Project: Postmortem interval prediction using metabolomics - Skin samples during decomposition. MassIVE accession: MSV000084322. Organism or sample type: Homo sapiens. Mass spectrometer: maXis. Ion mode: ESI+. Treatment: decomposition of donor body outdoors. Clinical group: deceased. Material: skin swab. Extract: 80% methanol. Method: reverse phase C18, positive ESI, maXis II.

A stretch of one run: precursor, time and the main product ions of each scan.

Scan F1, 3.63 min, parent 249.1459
ProductMz;norm. int.
121.8632;4.5
137.0398;5.5
173.0746;10.0
191.0419;7.2
197.0078;6.1
216.0586;9.3
221.1183;7.6
231.1512;8.7
233.1622;5.5
249.1445;100.0

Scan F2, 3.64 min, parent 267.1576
ProductMz;norm. int.
105.0236;7.6
105.0687;4.7
124.0550;7.7
151.0564;5.6
153.0893;4.7
156.0522;4.7
167.0990;10.3
168.1062;5.1
171.1058;5.3
219.0745;2.0
222.1484;2.9
235.0782;4.9
244.1051;5.5
248.1351;9.3
249.1629;14.7
249.2161;4.7
267.1551;100.0

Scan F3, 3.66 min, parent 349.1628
ProductMz;norm. int.
151.0864;77.3
165.0903;86.4
183.1020;100.0
193.1522;69.3
199.0621;51.1
205.1034;50.0
207.1019;82.9
211.1476;38.7
231.9943;54.5
234.0828;42.1
235.1528;68.2
237.1632;60.2
240.0779;89.7
293.1994;45.5
297.1446;55.7
298.1564;60.2
328.1706;47.7
347.1789;77.3

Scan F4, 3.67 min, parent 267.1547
ProductMz;norm. int.
99.0397;6.9
138.1008;8.2
145.1003;7.5
163.0473;3.5
163.0670;4.1
163.1186;4.0
163.1688;3.4
185.8157;3.8
186.8486;1.8
187.0606;7.5
197.0141;9.5
205.0577;14.1
249.1469;7.2
253.0273;2.3
265.1463;4.3
265.1845;4.1
265.2484;7.3
267.1574;100.0

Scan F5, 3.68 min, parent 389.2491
ProductMz;norm. int.
161.9938;3.4
167.0690;3.6
168.0681;3.0
181.0125;2.8
184.1275;2.7
194.0943;3.5
227.0677;2.6
261.0951;3.5
284.1631;2.8
287.1277;3.4
323.1819;2.5
325.1518;2.5
360.1567;4.3
369.1931;2.9
373.1077;3.0
387.0961;3.0
387.2051;4.3
389.2480;100.0

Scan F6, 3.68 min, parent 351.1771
ProductMz;norm. int.
126.0958;12.8
149.0831;20.5
163.0532;13.6
170.0782;11.1
179.1177;10.4
181.0363;13.3
211.1245;12.3
235.0882;14.6
247.0293;10.1
255.0452;13.1
267.1641;11.1
271.1801;12.3
307.1595;13.1
316.1269;21.5
334.2928;11.4
335.2242;12.1
349.1579;18.0
349.1985;100.0

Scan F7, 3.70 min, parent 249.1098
ProductMz;norm. int.
98.9636;98.5
110.0739;28.1
135.0412;62.5
158.9955;100.0
175.0814;31.3
219.0989;28.1
231.1363;31.3
232.1417;57.8
233.0892;75.0

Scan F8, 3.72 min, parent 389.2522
ProductMz;norm. int.
89.0553;4.7
129.0566;6.3
149.0246;7.5
167.0699;4.7
179.1113;4.7
185.1235;5.2
216.0642;4.8
217.0837;11.0
227.1819;5.6
233.1107;5.3
246.1087;5.1
246.1627;5.1
270.0216;5.1
291.1065;4.7
323.0469;5.0
387.1083;6.2
387.1719;5.9
389.2494;100.0

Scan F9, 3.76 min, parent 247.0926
ProductMz;norm. int.
99.0333;16.4
101.0925;17.4
135.0788;14.1
171.1492;25.2
183.1162;17.1
191.1603;20.0
205.1176;17.7
207.0682;19.7
220.9460;15.4
229.0662;8.9
245.1193;10.2
247.0943;100.0

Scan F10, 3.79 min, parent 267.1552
ProductMz;norm. int.
98.9413;12.2
161.0900;6.3
161.1323;11.7
167.1117;7.1
171.1017;9.5
184.1112;8.3
188.1454;6.6
207.1267;9.0
208.1014;6.5
212.0762;9.0
217.0688;8.7
245.0846;6.6
249.1479;13.3
250.0964;5.8
251.0592;9.7
264.9984;8.7
265.2346;6.6
267.1525;100.0

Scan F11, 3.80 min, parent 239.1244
ProductMz;norm. int.
99.0802;14.9
105.0352;30.0
117.0918;22.1
151.0096;10.6
153.0928;9.4
163.0735;100.0
164.0684;8.7
167.0717;13.0
169.0703;11.3
173.0522;10.2
199.0903;6.8
235.0733;6.0
239.1236;51.3

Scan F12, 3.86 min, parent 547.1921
ProductMz;norm. int.
233.0815;17.6
337.1046;100.0
338.1054;25.1

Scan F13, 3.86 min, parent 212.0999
ProductMz;norm. int.
99.0457;4.3
105.0327;30.0
133.1015;7.1
135.1112;17.2
149.0592;100.0
150.0572;7.5
155.1070;7.4
175.1152;6.1
175.1402;20.7
176.1512;4.2
193.1266;7.0
193.1540;13.4
194.1626;4.0
195.0993;4.7
206.0373;4.3

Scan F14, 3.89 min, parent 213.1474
ProductMz;norm. int.
99.0456;7.2
100.0535;22.8
105.0342;38.6
106.0306;19.0
107.0367;22.4
136.1102;14.8
149.0569;12.8
150.0343;19.0
150.0601;63.1
151.0606;21.0
166.1158;24.1
167.0109;17.6
167.1408;24.8
176.1522;33.4
185.0339;18.6
195.1550;25.9
210.8855;9.7
213.1438;100.0

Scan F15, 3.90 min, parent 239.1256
ProductMz;norm. int.
95.0868;9.7
97.0629;12.5
105.0287;17.9
123.1131;16.7
125.0578;7.7
135.1208;13.2
147.0775;13.5
150.0619;12.8
163.0698;21.1
164.0793;20.7
175.0497;11.4
182.0892;9.1
184.1279;15.3
205.0383;13.0
234.9391;12.1
239.1233;100.0

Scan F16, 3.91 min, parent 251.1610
ProductMz;norm. int.
95.0527;4.6
123.0396;2.9
136.0580;4.0
147.1040;3.2
172.1287;4.1
206.1210;4.2
209.1113;2.7
217.0815;2.3
221.0649;5.8
233.0691;2.1
233.0911;3.7
233.1322;6.8
235.1286;3.3
251.1598;100.0

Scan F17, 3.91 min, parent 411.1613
ProductMz;norm. int.
121.0286;9.5
145.0992;10.4
160.9935;12.2
175.1449;10.8
194.0621;11.3
205.0498;11.6
205.1432;9.5
233.0817;9.9
335.1193;9.8
351.1380;26.3
376.2662;9.5
377.1201;10.3
377.2077;12.7
379.2399;12.1
395.2299;11.1
397.1527;10.6
409.2524;31.3
411.1590;100.0

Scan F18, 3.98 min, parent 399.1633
ProductMz;norm. int.
147.0560;11.6
149.0190;15.7
149.0617;100.0
189.0721;21.5
194.0780;15.1
197.0148;12.0
207.0789;14.9
209.1214;12.6
213.0726;10.4
293.1058;57.5
305.1429;12.0
313.1071;10.8
337.1238;30.8
363.2759;11.0
364.2626;11.4
383.2426;13.9
397.2056;17.4
399.1693;14.7

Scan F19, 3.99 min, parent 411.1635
ProductMz;norm. int.
107.0918;10.0
149.0624;11.8
155.1029;10.2
180.1099;10.6
185.1254;12.2
189.1282;11.0
190.1344;10.4
194.1638;10.2
218.0548;10.4
264.9798;15.1
293.1223;10.6
311.0671;11.8
346.1308;11.0
355.2481;11.6
393.2242;12.7
409.2224;42.3
409.2603;23.5
411.1625;100.0

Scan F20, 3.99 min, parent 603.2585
ProductMz;norm. int.
127.1126;16.6
143.0996;15.7
171.1040;15.3
177.1001;17.7
181.0420;16.9
191.0929;14.2
259.1306;17.5
261.0947;20.2
311.0587;14.8
337.0436;16.2
337.0813;14.8
337.1092;21.4
365.0857;43.4
365.1392;100.0
366.1153;29.4
366.1510;29.7
367.1382;20.9
553.2695;17.7

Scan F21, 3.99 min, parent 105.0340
ProductMz;norm. int.
100.3086;12.6
105.0344;100.0

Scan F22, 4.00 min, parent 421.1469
ProductMz;norm. int.
105.0311;10.5
107.0875;7.1
127.1141;9.6
132.0922;6.9
149.0704;8.3
173.1300;8.1
175.1152;8.5
177.0889;11.2
183.0684;9.4
233.1407;6.5
261.1171;13.8
263.1203;10.9
291.0286;6.5
367.1820;8.7
400.0438;6.9
401.2035;8.4
419.2350;23.1
421.1471;100.0

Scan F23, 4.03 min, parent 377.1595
ProductMz;norm. int.
105.0332;21.8
160.9891;15.0
178.9990;7.3
191.0547;6.3
197.0067;6.4
209.0619;4.6
215.0232;8.9
258.0964;100.0
259.1006;5.6
295.0824;23.8
313.0923;21.7

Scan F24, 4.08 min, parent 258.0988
ProductMz;norm. int.
99.0836;17.2
105.0351;27.7
115.9961;21.1
122.1013;17.7
160.9528;20.3
160.9901;60.7
161.0613;17.4
163.0764;72.3
164.0797;61.5
179.0026;58.8
191.0512;19.5
197.0075;46.4
211.0202;16.9
214.9608;20.6
215.0188;94.7
217.1364;15.3
255.0433;19.3
258.1000;100.0

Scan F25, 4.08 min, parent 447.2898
ProductMz;norm. int.
105.0350;6.2
117.0571;5.8
117.0752;6.0
134.0898;6.2
176.0752;6.6
193.1097;6.2
229.1513;5.8
239.1257;7.3
261.1099;27.8
275.0049;8.0
277.0705;7.3
277.1447;6.7
285.1280;5.8
413.1077;6.6
415.2230;6.7
445.2026;9.0
445.2413;8.0
447.2897;100.0

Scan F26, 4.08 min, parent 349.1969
ProductMz;norm. int.
158.0087;6.6
164.0164;4.6
169.9722;6.1
175.0990;6.8
213.1158;6.9
223.0900;4.5
225.1507;7.2
232.1171;9.7
258.1143;7.9
269.0504;6.9
286.1840;9.6
291.1022;6.0
309.1582;6.3
333.2014;9.9
333.9999;6.1
339.1207;7.4
347.1039;4.8
349.1969;100.0

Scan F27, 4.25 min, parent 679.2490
ProductMz;norm. int.
337.0972;61.3
338.1067;9.2
365.0200;4.4
365.1334;100.0
365.9882;5.0
366.1413;13.8

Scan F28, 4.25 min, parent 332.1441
ProductMz;norm. int.
85.1037;19.6
105.0304;23.5
149.0471;100.0
149.0592;90.3
150.0657;22.1
151.0602;16.9
151.0983;20.8
161.1331;21.5
214.9882;14.3
239.0584;13.4
257.1419;16.6
279.2221;16.0
283.0297;16.9
285.0717;13.7
296.2437;15.6
299.0720;22.1
315.1529;14.0
316.1190;14.7

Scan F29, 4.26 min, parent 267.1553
ProductMz;norm. int.
99.0738;6.6
133.0907;6.6
162.0856;5.0
178.1298;6.4
209.1126;4.0
215.0220;9.7
215.9895;3.5
226.9813;6.3
231.1372;4.8
248.1783;6.6
249.1091;4.4
249.1320;11.1
249.1863;4.7
250.1475;4.5
259.0369;2.1
263.0460;2.1
265.1239;5.5
267.1557;100.0

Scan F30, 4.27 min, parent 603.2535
ProductMz;norm. int.
259.0939;21.8
261.1079;20.7
365.1346;100.0
366.1374;17.8

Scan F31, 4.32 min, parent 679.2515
ProductMz;norm. int.
123.0861;4.3
243.0971;4.7
337.0475;4.2
337.1029;54.7
338.0991;6.3
339.1065;4.0
365.1330;100.0
366.1349;18.2

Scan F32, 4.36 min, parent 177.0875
ProductMz;norm. int.
159.3945;4.3
177.0855;100.0

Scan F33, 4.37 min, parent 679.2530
ProductMz;norm. int.
337.0981;37.3
338.0986;10.8
365.1375;100.0
366.1379;21.9
367.1411;4.4

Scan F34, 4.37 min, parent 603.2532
ProductMz;norm. int.
163.0686;4.6
184.0779;4.3
261.1068;37.4
262.1135;10.4
337.0985;12.9
365.0552;5.2
365.1357;100.0
366.1260;22.9
367.1303;11.1

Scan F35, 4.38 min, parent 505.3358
ProductMz;norm. int.
95.0832;2.7
125.0661;2.1
126.0981;2.2
193.0164;2.0
233.0432;2.0
261.1034;8.3
262.1238;2.0
265.1394;3.7
267.1516;5.2
293.1615;3.3
303.0933;2.3
337.0966;2.1
401.2123;2.0
490.9416;2.0
502.2995;2.2
503.2636;7.8
503.4170;2.4
505.3297;100.0

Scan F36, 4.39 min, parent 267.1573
ProductMz;norm. int.
99.0489;16.1
119.0830;10.1
167.1046;11.8
189.0101;11.8
209.0390;11.5
223.1608;9.6
224.1928;12.5
231.0941;10.1
233.1284;11.5
237.0355;13.9
244.0505;3.6
245.0716;6.5
249.1830;14.7
267.1536;100.0

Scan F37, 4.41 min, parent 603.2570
ProductMz;norm. int.
111.0821;5.3
177.0742;4.7
261.0728;5.5
261.1087;27.9
262.1088;7.6
277.1359;4.8
337.0994;19.2
338.1090;4.8
365.0275;4.0
365.1339;100.0
366.0750;6.8
366.1439;17.6
367.1467;5.9

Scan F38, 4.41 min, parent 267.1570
ProductMz;norm. int.
97.0253;8.2
109.0644;12.0
127.0797;10.2
165.0736;3.0
181.1156;9.7
197.0121;2.8
227.0394;10.7
231.1052;7.6
235.0270;11.0
235.1012;8.0
246.1142;2.0
249.1523;8.2
263.0801;3.3
265.0262;9.9
265.2079;6.1
267.1534;100.0

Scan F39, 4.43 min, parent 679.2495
ProductMz;norm. int.
337.1012;61.7
338.1071;11.9
363.1697;4.7
365.1327;100.0
366.1362;27.1
367.1417;4.4
367.2017;4.2

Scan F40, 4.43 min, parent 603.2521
ProductMz;norm. int.
229.0889;4.3
261.1045;26.4
287.1151;4.7
336.9793;4.3
337.0968;9.9
365.1339;100.0
366.1424;29.2
367.1479;8.0
367.1993;5.8
601.3140;5.3

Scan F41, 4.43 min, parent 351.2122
ProductMz;norm. int.
135.9343;7.6
165.0898;11.4
172.0769;6.9
191.0349;8.8
195.1000;8.4
203.1086;8.6
219.1053;9.3
222.0534;8.3
233.0875;10.0
235.1704;9.1
267.0703;8.8
273.1306;13.3
279.1576;6.9
287.1728;9.6
321.1855;11.7
331.1934;16.2
349.1993;24.4
351.2083;100.0

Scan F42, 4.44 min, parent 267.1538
ProductMz;norm. int.
95.0945;68.0
149.1012;84.0
153.0986;64.0
163.0364;50.6
171.1131;100.0
195.0538;42.7
205.0825;74.6
207.1845;60.0
212.0253;48.0
215.0294;42.7
233.1351;46.6
246.0801;61.3
248.1702;48.0
249.1194;68.0
249.1992;52.0
251.1404;88.0
251.1673;77.3
263.0635;70.6

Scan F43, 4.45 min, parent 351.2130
ProductMz;norm. int.
153.0802;4.6
155.0760;3.8
160.9794;4.8
164.1223;3.6
167.0726;3.5
209.1273;3.5
215.0252;6.4
234.1403;3.8
246.9674;4.6
313.0436;4.2
316.1832;3.4
333.3167;4.8
334.1953;3.5
347.1861;4.1
349.1655;7.9
349.1916;14.0
349.2570;5.0
351.2090;100.0

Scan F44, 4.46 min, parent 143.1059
ProductMz;norm. int.
97.0940;14.4
143.1060;100.0

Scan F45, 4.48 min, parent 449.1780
ProductMz;norm. int.
119.0856;4.0
148.9894;5.0
169.1002;4.2
187.0253;4.9
193.1169;4.4
203.1167;5.8
223.0896;3.9
241.1445;4.2
245.0678;5.0
261.1040;4.9
281.1507;4.0
293.1671;10.7
349.2055;4.1
433.2197;4.5
447.1905;5.8
447.2345;11.6
447.2719;8.3
449.1785;100.0

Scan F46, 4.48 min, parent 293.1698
ProductMz;norm. int.
95.0855;33.1
109.0972;37.7
111.0666;30.5
113.0925;42.2
114.0565;43.5
123.0460;100.0
167.1016;34.4
168.1145;53.9
172.9552;42.9
183.1025;77.9
189.9560;37.0
213.1670;39.6
233.0808;45.5
264.1827;38.3
265.2053;31.2
269.1101;48.7
277.2152;33.1
291.1927;44.2

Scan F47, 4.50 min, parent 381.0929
ProductMz;norm. int.
109.0539;5.6
149.0615;5.0
173.0478;3.6
187.1166;3.8
209.1180;4.8
211.1343;3.7
218.1980;5.1
233.0745;14.0
234.0748;4.9
237.1783;5.8
241.1908;5.7
293.1291;5.5
307.1476;4.6
327.2206;4.0
345.2070;7.4
363.2422;4.1
379.0295;4.3
381.0938;100.0

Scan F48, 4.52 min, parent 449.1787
ProductMz;norm. int.
99.0428;1.6
105.0328;3.6
187.0948;2.0
245.1239;3.1
261.1116;4.1
275.1145;1.9
311.1901;1.8
333.0514;1.6
333.0914;14.3
334.1091;3.2
335.1125;1.5
351.2083;2.1
357.1320;1.9
373.1494;1.6
431.2739;2.2
447.2079;8.7
447.2805;1.9
449.1746;100.0

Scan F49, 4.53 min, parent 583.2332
ProductMz;norm. int.
183.1233;6.5
201.1214;7.2
267.1580;17.9
268.1623;4.5
337.0870;5.4
337.1097;5.4
343.1489;6.5
403.1621;7.0
403.1710;7.4
415.1553;4.6
463.1969;13.8
523.2251;16.1
524.2048;7.0
537.2969;4.3
549.2990;4.9
581.2834;6.1
581.3636;13.7
583.2323;100.0

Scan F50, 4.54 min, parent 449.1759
ProductMz;norm. int.
111.0845;4.1
177.0534;3.0
191.0714;2.9
199.1299;5.5
211.1070;3.9
229.0723;4.2
233.0504;3.2
261.1060;3.6
277.1803;3.3
281.1516;4.4
333.0230;3.0
333.0869;6.8
352.8000;3.1
375.2261;4.2
395.1990;4.0
447.2003;4.3
447.2428;9.6
449.1776;100.0

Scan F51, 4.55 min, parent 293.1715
ProductMz;norm. int.
95.0861;36.0
111.0765;62.8
112.0862;27.2
123.0274;24.3
165.0904;100.0
182.0609;24.7
183.0798;26.8
183.1020;28.0
189.0621;29.3
189.1003;27.6
233.0836;23.9
234.0860;31.4
235.0814;29.3
235.1302;42.7
251.0979;24.7
275.1752;50.2
275.2036;26.8
291.1606;38.9

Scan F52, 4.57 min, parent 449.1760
ProductMz;norm. int.
140.1128;22.6
149.0278;24.9
149.0610;100.0
159.0307;22.0
163.0813;23.2
171.1082;23.2
203.1261;23.7
227.0927;21.4
227.1264;46.3
229.0603;26.4
233.0692;28.2
237.0765;31.1
241.1452;54.8
245.1349;21.4
411.2426;35.8
429.2475;68.9
447.2396;44.6
447.2606;51.6

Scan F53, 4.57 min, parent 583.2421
ProductMz;norm. int.
99.9853;14.1
160.1187;13.4
160.9814;13.6
183.1000;22.6
201.1334;14.3
267.1559;42.5
339.1299;13.2
369.2083;13.2
403.1584;14.3
463.1892;20.6
523.2106;27.0
524.2132;24.6
580.3522;14.1
581.2120;15.0
581.2669;13.4
581.3129;14.6
581.3551;23.7
583.2341;100.0

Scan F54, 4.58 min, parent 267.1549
ProductMz;norm. int.
105.0327;4.1
153.0779;6.0
153.1187;5.7
157.0602;8.1
163.0579;6.7
175.0820;5.3
192.1230;5.4
195.1707;5.1
197.0794;6.6
205.1591;4.1
207.0726;6.1
207.1162;5.4
226.1237;4.7
249.1500;5.0
251.1999;16.7
258.1029;9.8
265.2388;6.3
267.1551;100.0

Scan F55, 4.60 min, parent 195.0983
ProductMz;norm. int.
101.0015;41.8
105.0267;36.7
139.0469;34.7
149.0590;58.2
149.1275;70.4
150.1252;100.0
159.1259;36.7
176.0912;40.8
193.0938;59.2

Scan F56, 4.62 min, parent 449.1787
ProductMz;norm. int.
149.0594;20.8
161.0398;13.9
184.1059;13.0
227.1304;15.5
229.0724;21.9
230.0792;14.8
233.0804;15.9
264.1508;13.2
269.1089;15.7
271.1238;13.0
323.1226;15.0
383.1633;13.2
433.1408;17.0
434.2274;13.5
447.1547;15.0
447.2266;20.8
447.2752;14.8
449.1789;100.0

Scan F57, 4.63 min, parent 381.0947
ProductMz;norm. int.
95.0850;57.3
123.0439;65.1
175.1140;85.4
177.1007;61.8
188.1488;59.5
219.1381;64.0
221.0777;73.1
223.0606;57.3
223.1118;75.3
227.1694;60.7
235.1326;62.9
271.1555;60.7
283.1442;74.2
301.1595;71.9
313.0934;56.2
343.2216;66.3
363.2509;86.5
379.2441;100.0

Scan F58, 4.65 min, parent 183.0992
ProductMz;norm. int.
99.0786;7.2
105.0365;9.1
113.9675;12.5
119.0870;1.9
123.1102;9.4
129.0721;6.3
137.1315;5.2
143.9995;5.9
155.9662;8.4
165.0544;4.9
165.0884;38.9
166.0922;12.4
167.1055;12.4
183.0986;100.0

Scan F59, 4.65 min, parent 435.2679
ProductMz;norm. int.
97.0992;8.3
107.0875;5.4
161.0936;5.9
206.0685;4.8
211.0918;5.6
225.0720;5.4
229.1437;4.5
259.1440;6.1
264.9876;4.1
291.1296;8.8
295.1884;4.5
313.2361;7.0
367.0733;5.2
373.2072;4.5
383.2527;7.2
433.1464;4.4
433.2505;34.5
435.2716;100.0

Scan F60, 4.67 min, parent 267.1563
ProductMz;norm. int.
109.0901;7.7
111.0703;8.7
149.0613;19.1
160.9786;8.2
161.1004;6.0
164.0733;6.4
175.1393;6.7
179.0117;6.2
184.1013;8.7
197.0138;5.7
205.0711;8.7
231.1173;8.9
248.2325;6.4
249.1568;5.4
249.1830;7.9
258.1078;9.4
265.1331;6.2
267.1539;100.0
